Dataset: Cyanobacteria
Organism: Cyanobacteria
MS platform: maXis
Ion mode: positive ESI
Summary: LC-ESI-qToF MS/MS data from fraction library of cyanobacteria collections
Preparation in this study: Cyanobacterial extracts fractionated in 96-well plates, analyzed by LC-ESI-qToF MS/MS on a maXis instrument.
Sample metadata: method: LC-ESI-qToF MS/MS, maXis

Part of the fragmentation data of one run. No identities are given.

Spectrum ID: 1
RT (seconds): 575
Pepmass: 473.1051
473.100 (96)
471.481 (4)
471.339 (17)
471.104 (100)
397.164 (5)
389.793 (5)
373.306 (6)
370.184 (4)
359.142 (5)
287.049 (4)
286.072 (5)
286.033 (11)
284.024 (4)
277.281 (5)
234.036 (6)
228.179 (6)
218.065 (6)
208.078 (6)
199.147 (6)
189.082 (5)
177.168 (5)
174.122 (5)
172.115 (47)
158.968 (5)
154.073 (7)
117.056 (7)
116.053 (23)
78.034 (5)
//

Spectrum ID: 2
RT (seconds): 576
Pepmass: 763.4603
763.459 (100)
761.444 (16)
759.408 (7)
692.810 (8)
634.275 (9)
631.376 (10)
627.422 (7)
589.974 (8)
559.357 (10)
532.325 (10)
531.329 (18)
529.336 (10)
527.331 (12)
523.620 (8)
515.332 (9)
488.268 (9)
486.725 (7)
467.308 (10)
443.202 (8)
415.278 (9)
414.208 (7)
395.143 (8)
375.138 (11)
345.124 (11)
328.301 (8)
315.159 (9)
308.308 (8)
251.092 (8)
226.943 (8)
223.980 (10)
217.104 (9)
185.885 (7)
157.104 (8)
150.976 (8)
145.065 (8)
143.044 (7)
//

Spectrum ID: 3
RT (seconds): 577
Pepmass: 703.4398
703.439 (100)
701.425 (2)
673.426 (2)
671.411 (3)
670.438 (2)
669.438 (3)
653.441 (2)
627.422 (1)
612.396 (2)
611.392 (2)
595.393 (2)
572.360 (6)
571.361 (23)
545.341 (3)
539.367 (2)
532.320 (2)
512.349 (2)
511.337 (4)
503.334 (2)
502.351 (2)
483.343 (2)
469.328 (2)
466.525 (2)
458.330 (2)
430.916 (4)
381.185 (2)
372.184 (2)
357.201 (2)
290.142 (4)
289.142 (7)
261.112 (2)
235.131 (2)
226.952 (2)
208.071 (2)
161.055 (2)
149.057 (3)
//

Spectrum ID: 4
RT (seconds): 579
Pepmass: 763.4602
763.457 (100)
761.446 (12)
730.479 (5)
698.413 (4)
660.370 (4)
631.381 (9)
559.368 (8)
556.377 (6)
555.358 (6)
533.329 (5)
532.330 (31)
531.330 (54)
529.355 (5)
514.359 (4)
477.212 (4)
471.309 (4)
469.533 (4)
445.181 (7)
443.201 (4)
427.179 (4)
415.278 (5)
401.153 (6)
389.271 (4)
358.196 (4)
356.165 (4)
346.139 (5)
345.130 (14)
327.160 (4)
290.145 (4)
289.145 (7)
227.086 (4)
203.070 (4)
173.060 (4)
167.049 (4)
151.042 (4)
98.979 (4)
//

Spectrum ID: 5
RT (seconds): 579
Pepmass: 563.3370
563.338 (100)
561.384 (10)
561.321 (5)
560.361 (6)
532.343 (7)
522.357 (10)
521.367 (8)
485.739 (6)
430.923 (8)
382.301 (6)
362.926 (7)
310.129 (7)
305.179 (8)
294.943 (12)
280.065 (8)
234.146 (8)
226.956 (16)
198.104 (8)
183.117 (6)
175.134 (7)
166.091 (8)
163.070 (6)
161.096 (7)
158.963 (6)
157.102 (6)
144.089 (7)
117.989 (7)
117.079 (6)
105.072 (7)
//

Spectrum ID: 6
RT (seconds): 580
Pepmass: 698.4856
671.419 (17)
669.435 (27)
625.401 (15)
595.385 (15)
587.359 (18)
584.399 (13)
571.362 (100)
569.353 (15)
564.328 (15)
563.335 (25)
511.334 (32)
508.018 (14)
503.346 (11)
485.314 (14)
473.162 (15)
469.328 (14)
457.324 (30)
455.309 (15)
443.307 (13)
430.912 (19)
403.212 (11)
357.201 (17)
343.150 (38)
289.143 (55)
283.124 (15)
229.126 (12)
208.070 (23)
203.107 (11)
184.123 (11)
183.114 (11)
163.085 (11)
154.078 (11)
149.055 (15)
145.103 (12)
137.093 (12)
119.088 (11)
//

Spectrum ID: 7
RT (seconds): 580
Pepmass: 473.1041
473.103 (100)
471.324 (9)
471.104 (79)
470.971 (3)
470.576 (5)
397.319 (4)
325.793 (4)
289.042 (5)
288.034 (7)
286.041 (4)
268.020 (5)
265.112 (4)
247.065 (4)
237.107 (4)
212.094 (4)
185.104 (6)
173.118 (4)
172.117 (50)
157.089 (5)
128.146 (8)
116.053 (17)
113.977 (4)
85.995 (4)
//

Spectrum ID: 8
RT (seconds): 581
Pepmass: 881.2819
862.482 (5)
835.459 (6)
813.821 (7)
667.405 (6)
654.847 (5)
644.316 (6)
635.425 (5)
579.407 (5)
522.952 (6)
478.141 (5)
476.931 (7)
476.154 (6)
475.096 (9)
474.108 (15)
473.104 (75)
472.108 (48)
471.105 (100)
430.921 (10)
417.707 (7)
394.195 (5)
356.063 (8)
336.922 (5)
336.857 (6)
323.033 (6)
319.149 (5)
313.010 (5)
294.031 (6)
288.036 (6)
286.038 (8)
270.024 (6)
268.023 (5)
226.944 (5)
173.120 (6)
172.115 (21)
158.958 (6)
116.054 (8)
//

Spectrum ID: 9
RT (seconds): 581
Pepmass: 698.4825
671.409 (12)
669.437 (14)
653.406 (16)
630.453 (9)
609.412 (12)
571.359 (100)
563.343 (9)
556.888 (9)
539.352 (9)
527.330 (12)
511.341 (43)
467.327 (9)
457.340 (12)
443.315 (11)
441.233 (9)
427.214 (11)
389.279 (9)
381.205 (10)
371.191 (15)
357.240 (10)
357.199 (17)
301.140 (18)
289.140 (52)
283.130 (17)
245.157 (9)
245.126 (8)
237.088 (9)
208.069 (9)
173.096 (10)
163.080 (10)
157.117 (10)
149.055 (15)
143.085 (12)
135.073 (9)
131.088 (9)
93.074 (9)
//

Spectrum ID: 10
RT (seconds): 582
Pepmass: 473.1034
473.101 (45)
471.340 (5)
471.297 (4)
471.105 (100)
395.148 (4)
373.837 (4)
288.038 (5)
286.037 (3)
268.024 (4)
247.131 (4)
231.168 (6)
213.956 (4)
205.100 (3)
197.989 (4)
195.994 (4)
173.116 (17)
172.115 (23)
144.049 (4)
128.144 (4)
118.048 (4)
116.052 (12)
//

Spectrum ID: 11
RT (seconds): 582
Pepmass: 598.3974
598.397 (100)
596.602 (7)
596.424 (7)
595.916 (19)
551.299 (6)
504.753 (7)
455.302 (6)
428.309 (6)
424.824 (6)
400.224 (6)
371.164 (7)
351.209 (7)
342.274 (7)
320.687 (6)
313.193 (6)
313.151 (7)
306.150 (7)
281.172 (7)
244.970 (7)
235.137 (7)
226.956 (5)
225.153 (6)
//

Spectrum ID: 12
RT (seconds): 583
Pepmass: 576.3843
576.383 (100)
574.654 (7)
574.405 (7)
573.914 (6)
573.460 (5)
573.391 (18)
573.370 (8)
565.902 (8)
542.330 (7)
533.356 (7)
473.296 (7)
444.860 (7)
439.248 (7)
420.878 (9)
413.269 (7)
362.245 (7)
349.209 (8)
336.765 (7)
336.006 (7)
288.917 (7)
283.215 (7)
275.166 (8)
254.278 (8)
250.112 (7)
249.068 (7)
226.954 (8)
221.136 (8)
171.117 (8)
146.108 (10)
143.087 (10)
133.114 (11)
//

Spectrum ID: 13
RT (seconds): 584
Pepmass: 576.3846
576.383 (100)
574.793 (5)
574.550 (5)
574.405 (11)
574.370 (6)
573.900 (8)
573.536 (4)
573.381 (14)
573.310 (4)
572.576 (4)
572.367 (3)
566.383 (5)
565.872 (4)
559.442 (5)
519.802 (4)
515.389 (4)
510.330 (4)
501.355 (4)
489.408 (4)
450.802 (3)
448.267 (4)
442.864 (4)
420.380 (3)
386.206 (5)
381.270 (3)
346.177 (3)
287.175 (4)
272.069 (5)
255.136 (5)
243.160 (6)
241.120 (4)
221.225 (3)
203.042 (6)
192.055 (4)
158.966 (4)
155.001 (3)
//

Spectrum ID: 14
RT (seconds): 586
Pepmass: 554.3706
554.374 (100)
552.591 (7)
552.449 (12)
552.395 (15)
552.341 (7)
544.376 (7)
543.885 (8)
543.378 (7)
531.038 (10)
512.910 (9)
496.385 (7)
493.328 (9)
470.809 (6)
459.324 (6)
452.494 (7)
452.364 (6)
448.911 (7)
417.235 (8)
380.788 (7)
361.125 (8)
347.170 (9)
226.951 (8)
202.137 (8)
157.107 (8)
107.962 (7)
94.073 (8)
//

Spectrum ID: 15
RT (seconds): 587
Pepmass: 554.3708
554.370 (100)
552.299 (3)
551.434 (5)
544.910 (4)
543.378 (6)
493.339 (3)
489.773 (3)
489.382 (3)
476.692 (4)
473.404 (4)
471.100 (4)
463.796 (3)
452.477 (3)
452.367 (3)
429.382 (4)
423.282 (3)
408.299 (3)
403.387 (3)
396.268 (4)
376.207 (3)
345.114 (3)
341.336 (3)
331.265 (3)
323.183 (3)
299.262 (3)
245.195 (3)
238.122 (3)
226.951 (6)
172.107 (3)
159.114 (3)
145.101 (3)
132.094 (3)
102.068 (4)
//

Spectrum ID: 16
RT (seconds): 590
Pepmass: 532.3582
532.358 (100)
530.519 (9)
530.384 (8)
529.882 (3)
529.379 (7)
529.315 (4)
526.503 (3)
521.866 (12)
521.365 (5)
501.458 (3)
471.795 (3)
465.215 (7)
458.084 (3)
430.937 (3)
426.809 (4)
423.344 (3)
419.222 (3)
382.343 (3)
358.264 (3)
356.022 (3)
334.301 (3)
329.238 (6)
294.950 (4)
269.962 (3)
263.174 (3)
241.156 (4)
241.132 (4)
227.951 (4)
226.950 (4)
188.107 (3)
187.013 (4)
177.115 (4)
163.060 (4)
162.906 (4)
144.065 (3)
//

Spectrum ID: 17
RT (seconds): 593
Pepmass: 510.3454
510.344 (100)
508.581 (50)
508.369 (4)
508.344 (3)
507.457 (5)
507.412 (3)
499.859 (3)
499.357 (4)
474.301 (4)
473.099 (5)
472.093 (4)
471.809 (4)
471.107 (5)
466.548 (3)
465.818 (3)
453.804 (5)
443.870 (3)
429.365 (5)
423.020 (4)
410.482 (3)
374.215 (4)
371.171 (4)
339.272 (4)
313.122 (3)
306.900 (4)
276.149 (4)
260.029 (3)
257.120 (3)
254.278 (4)
249.188 (4)
246.159 (4)
242.290 (4)
226.947 (5)
203.115 (4)
144.080 (4)
109.107 (4)
//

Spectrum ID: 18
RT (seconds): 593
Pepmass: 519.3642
519.360 (100)
517.844 (32)
517.553 (52)
495.366 (35)
488.827 (33)
487.343 (48)
485.976 (31)
448.515 (41)
348.250 (32)
277.188 (36)
270.315 (37)
269.319 (42)
227.969 (40)
167.072 (37)
131.082 (38)
//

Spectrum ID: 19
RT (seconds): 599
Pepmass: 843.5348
843.540 (100)
838.593 (8)
813.533 (9)
809.545 (10)
773.289 (8)
771.862 (8)
770.850 (9)
739.501 (8)
731.803 (8)
686.577 (10)
681.460 (8)
671.412 (8)
609.359 (8)
550.749 (8)
547.354 (8)
485.367 (8)
471.100 (8)
465.221 (9)
430.910 (10)
403.173 (15)
387.197 (8)
367.328 (8)
362.917 (12)
361.307 (9)
352.894 (9)
345.855 (9)
333.142 (8)
323.151 (7)
307.890 (8)
294.926 (8)
265.128 (8)
233.082 (11)
226.951 (15)
226.789 (8)
177.084 (8)
66.074 (8)
//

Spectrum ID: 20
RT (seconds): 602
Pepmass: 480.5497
480.551 (100)
477.318 (6)
457.088 (3)
445.793 (4)
442.061 (4)
410.918 (4)
257.306 (4)
247.125 (3)
244.174 (3)
172.113 (4)
109.105 (6)
//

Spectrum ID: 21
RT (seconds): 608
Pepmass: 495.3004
495.300 (100)
493.659 (1)
493.546 (1)
493.251 (1)
493.216 (1)
492.809 (1)
492.548 (3)
487.689 (1)
478.102 (1)
471.796 (1)
469.998 (1)
460.776 (1)
460.276 (1)
456.118 (1)
453.789 (1)
447.378 (1)
437.215 (1)
430.919 (1)
426.010 (1)
414.272 (1)
406.444 (1)
381.398 (1)
362.927 (1)
327.740 (1)
289.229 (1)
288.965 (1)
272.188 (1)
270.316 (1)
253.996 (1)
242.283 (1)
241.868 (1)
227.951 (1)
226.951 (6)
153.163 (1)
85.023 (1)
//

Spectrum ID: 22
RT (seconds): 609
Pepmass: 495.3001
495.300 (100)
493.555 (3)
492.549 (3)
491.805 (1)
482.761 (1)
481.205 (1)
473.777 (1)
454.784 (1)
453.829 (1)
446.156 (1)
428.186 (1)
423.315 (1)
408.287 (1)
403.104 (1)
376.721 (1)
363.781 (1)
363.239 (1)
362.917 (1)
317.001 (1)
312.345 (1)
294.932 (1)
288.917 (1)
272.894 (1)
270.310 (1)
260.321 (1)
242.282 (1)
240.978 (1)
240.271 (1)
226.950 (4)
216.804 (1)
185.889 (1)
158.967 (1)
113.069 (1)
95.074 (1)
91.041 (1)
//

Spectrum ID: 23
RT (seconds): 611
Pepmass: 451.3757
451.374 (100)
449.346 (6)
445.688 (6)
413.267 (8)
385.182 (6)
381.301 (6)
378.915 (5)
370.784 (6)
360.747 (5)
313.172 (7)
256.269 (8)
254.878 (5)
201.864 (7)
//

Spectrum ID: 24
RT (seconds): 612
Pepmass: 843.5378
843.537 (100)
842.003 (4)
826.532 (6)
812.510 (8)
811.512 (12)
810.554 (8)
809.527 (9)
794.509 (5)
793.520 (8)
764.552 (5)
711.460 (6)
709.478 (6)
686.449 (6)
685.432 (8)
629.418 (5)
614.445 (5)
498.899 (5)
451.375 (15)
413.268 (8)
411.015 (5)
385.161 (4)
372.145 (7)
364.195 (5)
353.157 (5)
305.137 (5)
289.117 (5)
287.127 (7)
255.149 (7)
233.079 (9)
226.953 (9)
219.057 (4)
217.079 (4)
200.963 (5)
193.081 (7)
158.961 (5)
149.058 (6)
//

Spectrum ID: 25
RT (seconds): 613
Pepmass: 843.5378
843.536 (100)
813.515 (5)
812.516 (8)
811.510 (10)
810.542 (7)
809.539 (6)
793.492 (5)
727.438 (4)
723.494 (5)
722.484 (4)
686.454 (7)
685.436 (5)
656.440 (6)
655.428 (4)
446.339 (4)
445.352 (4)
423.197 (4)
403.170 (9)
387.138 (5)
373.972 (4)
371.149 (6)
369.164 (5)
367.155 (7)
365.138 (5)
355.147 (4)
329.136 (4)
329.100 (4)
325.146 (7)
317.130 (6)
299.120 (5)
268.151 (5)
251.092 (4)
226.954 (12)
188.082 (8)
173.057 (8)
160.091 (5)
//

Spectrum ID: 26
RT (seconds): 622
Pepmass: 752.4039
750.478 (7)
750.400 (7)
749.488 (8)
748.454 (5)
738.819 (8)
716.997 (8)
716.741 (9)
713.385 (12)
712.382 (30)
712.116 (6)
711.459 (7)
711.379 (58)
711.167 (8)
710.383 (54)
710.299 (6)
709.470 (8)
709.379 (100)
695.366 (9)
694.357 (6)
693.346 (13)
689.520 (12)
572.391 (8)
570.863 (9)
570.830 (9)
554.608 (8)
540.141 (9)
504.838 (12)
494.574 (8)
430.907 (9)
400.806 (8)
333.057 (9)
295.244 (9)
271.095 (8)
226.953 (13)
158.964 (14)
//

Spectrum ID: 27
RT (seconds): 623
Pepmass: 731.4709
731.470 (100)
729.452 (4)
726.594 (2)
711.411 (2)
700.465 (2)
669.425 (2)
612.459 (2)
601.404 (4)
600.396 (9)
599.391 (29)
561.364 (2)
557.373 (2)
540.370 (3)
539.369 (8)
530.349 (2)
525.335 (2)
524.823 (2)
459.234 (2)
430.915 (4)
381.204 (2)
357.207 (4)
343.154 (4)
328.161 (2)
327.887 (2)
322.175 (2)
297.179 (2)
294.940 (2)
291.113 (2)
289.140 (5)
281.166 (2)
279.729 (2)
256.963 (2)
226.952 (4)
221.085 (2)
158.963 (2)
153.050 (2)
//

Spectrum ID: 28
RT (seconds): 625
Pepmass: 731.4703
731.469 (100)
728.011 (3)
706.482 (2)
699.442 (3)
638.393 (2)
602.401 (3)
601.403 (4)
600.393 (22)
599.390 (41)
599.245 (3)
592.814 (2)
573.370 (3)
557.373 (3)
540.376 (2)
539.370 (8)
529.361 (3)
524.823 (3)
495.564 (2)
485.357 (2)
430.908 (3)
383.180 (2)
371.187 (4)
343.145 (7)
329.169 (2)
305.133 (3)
303.121 (2)
294.936 (3)
290.142 (3)
289.144 (2)
287.117 (2)
283.129 (3)
252.876 (3)
229.115 (2)
226.954 (6)
149.059 (4)
130.156 (2)
//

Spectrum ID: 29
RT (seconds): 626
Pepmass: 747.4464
745.492 (6)
711.378 (31)
710.380 (33)
709.378 (100)
707.668 (7)
703.402 (6)
695.427 (7)
676.795 (7)
651.743 (6)
611.436 (7)
578.363 (6)
549.562 (6)
519.780 (9)
517.328 (6)
494.560 (6)
489.144 (6)
450.963 (6)
442.867 (6)
440.960 (6)
388.877 (7)
387.200 (6)
369.268 (6)
362.931 (6)
357.209 (6)
329.240 (7)
320.867 (9)
315.059 (7)
291.083 (7)
277.178 (6)
268.842 (6)
244.924 (6)
226.951 (7)
200.955 (6)
158.963 (9)
148.056 (7)
132.980 (7)
//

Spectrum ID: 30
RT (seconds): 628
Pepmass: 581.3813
581.382 (100)
579.617 (7)
579.443 (13)
579.320 (6)
578.379 (8)
577.393 (6)
549.365 (8)
523.364 (6)
522.365 (54)
521.361 (89)
515.377 (5)
513.412 (6)
504.356 (17)
503.345 (13)
490.334 (12)
489.333 (17)
461.328 (5)
452.348 (6)
447.904 (8)
447.280 (6)
435.320 (5)
422.371 (7)
379.917 (9)
378.892 (5)
362.924 (12)
353.328 (6)
306.907 (7)
294.940 (10)
284.302 (7)
226.987 (5)
226.952 (6)
165.094 (6)
158.969 (15)
154.081 (6)
152.025 (6)
136.058 (6)
//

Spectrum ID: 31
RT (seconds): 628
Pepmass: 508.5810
508.580 (100)
506.576 (8)
505.363 (5)
471.108 (7)
429.345 (7)
414.783 (6)
319.150 (6)
306.892 (19)
300.262 (6)
270.310 (6)
261.116 (6)
256.301 (6)
247.958 (5)
185.097 (6)
172.116 (9)
142.943 (7)
//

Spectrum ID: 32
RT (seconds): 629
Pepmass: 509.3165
509.316 (100)
507.525 (4)
507.451 (6)
507.375 (5)
507.135 (4)
506.230 (4)
489.845 (4)
489.808 (5)
489.405 (4)
485.332 (4)
481.830 (4)
472.128 (4)
471.809 (6)
471.100 (6)
467.315 (4)
466.764 (4)
403.097 (4)
402.438 (5)
384.234 (4)
383.992 (4)
373.153 (4)
362.390 (5)
339.210 (3)
320.866 (4)
308.960 (4)
306.895 (10)
289.791 (4)
288.840 (4)
284.295 (4)
270.860 (4)
256.266 (4)
255.947 (4)
238.909 (4)
226.951 (13)
208.987 (4)
193.091 (8)
//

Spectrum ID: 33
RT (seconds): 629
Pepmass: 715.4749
715.474 (100)
686.453 (9)
683.434 (13)
673.539 (10)
656.466 (15)
652.731 (10)
648.659 (8)
648.563 (8)
641.819 (10)
599.396 (8)
582.786 (9)
581.387 (13)
579.863 (9)
539.378 (14)
533.065 (8)
510.331 (8)
442.867 (11)
413.278 (10)
399.222 (8)
329.179 (12)
291.160 (8)
283.125 (8)
277.179 (8)
272.096 (9)
269.950 (9)
262.871 (9)
261.109 (9)
226.951 (14)
218.913 (10)
208.078 (10)
184.891 (10)
177.139 (9)
158.965 (20)
149.058 (8)
147.079 (8)
137.060 (8)
//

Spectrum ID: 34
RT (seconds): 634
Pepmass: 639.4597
639.459 (100)
636.419 (1)
627.727 (1)
608.381 (1)
600.415 (1)
590.193 (1)
579.438 (1)
573.567 (1)
570.404 (1)
568.398 (1)
528.382 (1)
505.804 (1)
503.340 (1)
482.520 (1)
465.521 (1)
447.921 (1)
432.844 (1)
430.914 (1)
429.777 (1)
412.253 (4)
411.251 (6)
369.241 (1)
354.341 (1)
334.960 (1)
285.047 (1)
282.284 (1)
275.094 (1)
262.026 (1)
253.151 (1)
245.195 (1)
244.164 (1)
233.112 (1)
226.954 (3)
203.144 (1)
160.117 (1)
149.099 (1)
//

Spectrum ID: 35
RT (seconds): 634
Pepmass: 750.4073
750.405 (2)
748.506 (2)
746.834 (3)
713.395 (5)
712.382 (16)
711.377 (60)
710.383 (51)
709.379 (100)
695.575 (2)
695.345 (6)
694.350 (3)
693.346 (3)
653.325 (3)
579.412 (2)
430.918 (3)
378.102 (2)
319.128 (4)
265.193 (2)
226.949 (7)
158.977 (3)
//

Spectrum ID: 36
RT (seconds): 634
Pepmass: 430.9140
429.372 (10)
429.311 (16)
428.735 (10)
428.256 (7)
428.227 (6)
407.829 (6)
392.978 (7)
362.921 (7)
303.831 (6)
294.946 (7)
252.877 (7)
228.952 (7)
227.953 (7)
227.087 (9)
226.952 (100)
210.909 (7)
172.118 (8)
166.096 (9)
158.960 (14)
129.055 (7)
//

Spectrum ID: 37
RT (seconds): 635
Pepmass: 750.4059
747.844 (3)
713.377 (3)
712.381 (21)
711.380 (51)
710.383 (50)
709.607 (2)
709.495 (2)
709.380 (100)
696.355 (6)
695.352 (3)
694.346 (5)
693.354 (5)
677.594 (3)
655.322 (2)
653.312 (3)
362.932 (2)
226.950 (3)
//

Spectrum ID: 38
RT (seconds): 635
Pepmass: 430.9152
429.264 (7)
428.318 (8)
428.227 (8)
390.352 (8)
362.905 (8)
294.933 (6)
270.866 (10)
263.162 (10)
252.882 (5)
228.959 (6)
227.951 (7)
226.953 (100)
168.981 (8)
158.961 (11)
108.051 (7)
50.983 (10)
//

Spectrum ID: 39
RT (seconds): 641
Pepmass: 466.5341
466.536 (100)
455.893 (5)
398.010 (5)
397.022 (6)
388.847 (6)
373.807 (6)
338.075 (6)
332.807 (5)
310.834 (5)
285.299 (6)
276.976 (6)
268.311 (6)
256.266 (5)
242.290 (5)
226.954 (6)
//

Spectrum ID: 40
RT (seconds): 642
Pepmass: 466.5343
466.537 (100)
406.023 (7)
395.829 (6)
382.418 (7)
338.738 (7)
330.828 (7)
268.021 (6)
254.971 (6)
242.285 (19)
227.963 (6)
226.953 (8)
158.969 (6)
124.902 (6)
//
